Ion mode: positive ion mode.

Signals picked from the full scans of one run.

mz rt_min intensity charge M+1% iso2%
149.948 6.44 6.7e0 - - -
127.970 6.45 8.1e0 - - -
241.893 6.47 1.4e1 - - -
142.965 6.48 1.2e1 - - -
159.971 6.49 1.7e1 - - -
117.942 6.49 7.1e0 - - -
158.006 6.49 1.1e1 - - -
145.973 6.49 5.1e0 - - -
117.964 6.50 6.1e0 - - -
143.959 6.51 9.6e0 - - -
100.013 6.53 7.1e0 - - -
113.015 6.53 6.1e0 - - -
169.982 6.54 1.1e1 - - -
130.013 6.54 8.4e0 - - -
115.969 6.55 1.9e1 - - -
111.521 6.55 9.1e0 - - -
141.005 6.55 7.0e0 - - -
110.020 6.56 2.5e1 - - -
165.995 6.56 7.1e0 - - -
153.959 6.58 7.1e0 - - -
102.037 6.59 7.1e0 - - -
549.308 6.60 3.1e1 - - -
201.009 6.60 2.9e1 - - -
711.360 6.60 7.1e0 - - -
100.508 6.60 2.0e1 - - -
550.324 6.60 9.1e0 - - -
107.072 6.60 8.7e0 - - -
303.889 6.61 7.5e0 - - -
102.016 6.62 7.1e0 - - -
182.986 6.63 2.9e1 - - -
169.979 6.63 1.8e1 - - -
185.985 6.64 1.7e1 - - -
126.954 6.64 9.1e0 - - -
125.965 6.64 5.7e0 - - -
145.935 6.65 1.6e1 - - -
241.885 6.65 1.6e1 - - -
140.993 6.65 8.8e0 - - -
102.096 6.66 2.5e1 - - -
114.968 6.66 7.1e0 - - -
111.985 6.67 2.4e1 - - -
155.002 6.70 4.5e1 - - -
185.987 6.71 2.0e1 - - -
100.510 6.72 2.0e1 - - -
112.518 6.75 9.1e0 - - -
102.020 6.75 6.1e0 - - -
111.519 6.76 9.1e0 - - -
141.007 6.76 5.1e0 - - -
155.001 6.76 4.2e1 - - -
159.975 6.77 1.5e1 - - -
303.888 6.77 9.1e0 1 22 -
102.096 6.78 3.0e1 - - -
925.260 6.78 8.3e0 - - -
113.020 6.78 6.1e0 - - -
102.096 6.81 3.0e1 - - -
102.094 6.82 3.2e1 - - -
107.075 6.82 6.1e0 - - -
183.979 6.82 5.1e0 - - -
110.522 6.82 5.1e0 - - -
111.988 6.83 2.4e1 - - -
285.170 6.83 1.6e1 - - -
143.961 6.83 1.5e1 - - -
171.991 6.83 1.1e1 - - -
158.007 6.84 1.1e1 - - -
111.523 6.84 9.9e0 - - -
171.158 6.84 5.1e0 - - -
201.012 6.85 3.8e1 - - -
142.963 6.85 1.7e1 - - -
112.019 6.86 3.8e1 - - -
112.964 6.86 1.2e1 - - -
100.016 6.86 7.8e0 - - -
100.512 6.87 2.0e1 - - -
114.972 6.88 9.3e0 - - -
184.992 6.89 9.2e0 - - -
812.331 6.90 5.1e0 - - -
186.960 6.92 2.6e1 - - -
117.965 6.92 7.1e0 - - -
159.972 6.94 1.5e1 - - -
137.994 6.94 5.1e0 - - -
169.983 6.95 2.1e1 - - -
185.994 6.96 2.3e1 - - -
111.986 6.96 1.9e1 - - -
112.518 6.97 9.9e0 - - -
112.966 6.98 1.1e1 - - -
113.020 6.98 1.0e1 - - -
497.146 6.98 2.9e1 - - -
144.984 6.98 7.1e0 - - -
100.008 6.98 6.1e0 - - -
631.160 6.99 8.1e0 - - -
329.056 7.01 9.1e0 - - -
101.071 7.03 4.9e0 - - -
184.991 7.04 1.0e1 - - -
159.962 7.04 9.1e0 - - -
171.991 7.04 1.2e1 - - -
156.009 7.04 7.1e0 - - -
102.011 7.06 5.1e0 - - -
182.986 7.07 3.4e1 - - -
115.964 7.07 2.0e1 - - -
130.009 7.07 7.1e0 - - -
117.936 7.07 6.1e0 - - -
218.017 7.07 5.1e0 - - -
